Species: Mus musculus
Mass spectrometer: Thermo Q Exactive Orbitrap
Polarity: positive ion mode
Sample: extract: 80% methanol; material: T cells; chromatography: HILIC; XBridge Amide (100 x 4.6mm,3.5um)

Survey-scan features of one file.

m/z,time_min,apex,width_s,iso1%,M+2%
665.9644,11.87,9.7e4,16,-,-
350.9190,11.87,8.9e4,15,-,-
243.9955,11.87,7.8e4,16,-,-
176.0292,11.89,4.6e5,64,-,-
174.0136,11.89,2.4e5,36,-,-
121.9743,11.89,2.0e5,31,-,-
259.0720,11.89,8.0e4,13,-,-
76.0757,11.89,6.4e4,15,-,-
120.0031,11.92,2.2e5,56,-,-
169.9801,11.95,1.2e5,28,-,-
410.9387,11.95,1.2e5,26,-,-
404.9728,11.95,8.7e4,13,-,-
138.0913,11.95,8.3e4,15,-,-
613.9861,11.97,3.1e5,10,-,-
287.9732,11.97,1.5e5,26,-,-
212.1031,11.97,9.7e4,25,-,-
517.9901,12.00,4.7e5,64,-,-
458.9448,12.00,2.4e5,61,-,-
82.9448,12.00,2.0e5,54,-,-
471.9999,12.00,1.9e5,18,-,-
492.9598,12.00,1.7e5,53,-,-
164.0292,12.00,1.7e5,66,-,-
256.0167,12.00,1.6e5,28,-,-
505.9535,12.00,1.5e5,38,-,-
202.0059,12.00,1.3e5,38,-,-
203.9773,12.00,1.1e5,36,-,-
625.9855,12.00,1.1e5,8,-,-
755.9533,12.00,1.1e5,18,-,-
409.9625,12.00,9.2e4,16,-,-
859.9912,12.00,8.7e4,11,-,-
206.0400,12.03,4.7e5,69,-,-
739.9806,12.03,2.4e5,25,-,-
450.0176,12.03,2.1e5,13,-,-
673.9508,12.03,2.0e5,54,-,-
132.9871,12.03,1.9e5,53,-,-
428.0363,12.03,1.6e5,16,-,-
509.9473,12.03,1.4e5,23,-,-
382.0153,12.03,1.4e5,62,-,-
658.4794,12.03,1.3e5,36,-,-
498.9563,12.03,1.1e5,21,-,-
69.0448,12.03,8.9e4,18,-,-
146.0129,12.06,2.6e5,18,-,-
410.9563,12.06,2.3e5,59,-,-
669.9583,12.06,2.1e5,18,-,-
769.0005,12.06,1.8e5,51,-,-
518.9659,12.08,5.4e5,64,-,-
294.9382,12.08,5.3e5,49,-,-
493.9820,12.08,1.8e5,28,-,-
780.9813,12.08,1.7e5,30,-,-
105.1022,12.08,1.5e5,16,-,-
105.0001,12.08,1.0e5,18,-,-
175.0340,12.11,1.8e5,69,-,-
202.9432,12.11,1.5e5,49,-,-
395.4100,12.11,1.3e5,16,-,-
550.9496,12.11,1.2e5,13,-,-
480.9264,12.11,1.2e5,16,-,-
464.0173,12.11,9.8e4,18,-,-
786.9528,12.14,2.8e5,51,-,-
535.4762,12.14,2.1e5,39,-,-
617.4779,12.14,2.0e5,20,-,-
146.0237,12.14,1.7e5,56,-,-
218.0093,12.14,1.7e5,15,-,-
496.9572,12.14,1.5e5,44,-,-
236.9984,12.14,1.2e5,21,-,-
258.9801,12.14,1.2e5,8,-,-
185.1652,12.14,1.0e5,15,-,-
310.0243,12.14,9.0e4,15,-,-
622.9495,12.17,5.2e5,53,-,-
527.9753,12.17,4.8e5,48,-,-
540.9477,12.17,4.2e5,56,-,-
269.0218,12.17,2.5e5,34,-,-
576.4777,12.17,2.4e5,30,43,-
352.9803,12.17,2.2e5,43,-,-
322.9698,12.17,2.1e5,36,-,-
350.9720,12.17,2.0e5,33,-,-
736.9698,12.17,1.9e5,57,-,-
268.9151,12.17,1.7e5,34,-,-
268.9511,12.17,1.6e5,13,-,-
123.0844,12.17,1.4e5,20,-,-
298.0247,12.17,1.4e5,59,-,-
77.9688,12.17,1.2e5,41,-,-
136.0756,12.17,1.1e5,11,-,-
678.9303,12.17,9.9e4,16,-,-
246.9332,12.17,8.0e4,15,-,-
227.9910,12.19,4.7e5,69,24,-
269.0477,12.19,2.3e5,28,-,-
518.9898,12.19,1.8e5,43,-,-
61.0398,12.19,1.4e5,18,-,-
177.0497,12.19,1.2e5,61,-,-
300.9878,12.19,9.7e4,16,-,-
228.9834,12.22,2.8e5,57,-,-
255.9863,12.22,1.3e5,46,-,-
867.4791,12.22,1.2e5,15,-,-
350.9207,12.22,1.1e5,18,-,-
256.9984,12.22,1.0e5,33,-,-
539.9725,12.25,5.5e5,56,-,-
568.9770,12.25,2.9e5,48,-,-
826.4783,12.25,1.3e5,20,-,-
715.4543,12.25,1.0e5,26,-,-
269.0177,12.28,4.6e5,64,-,-
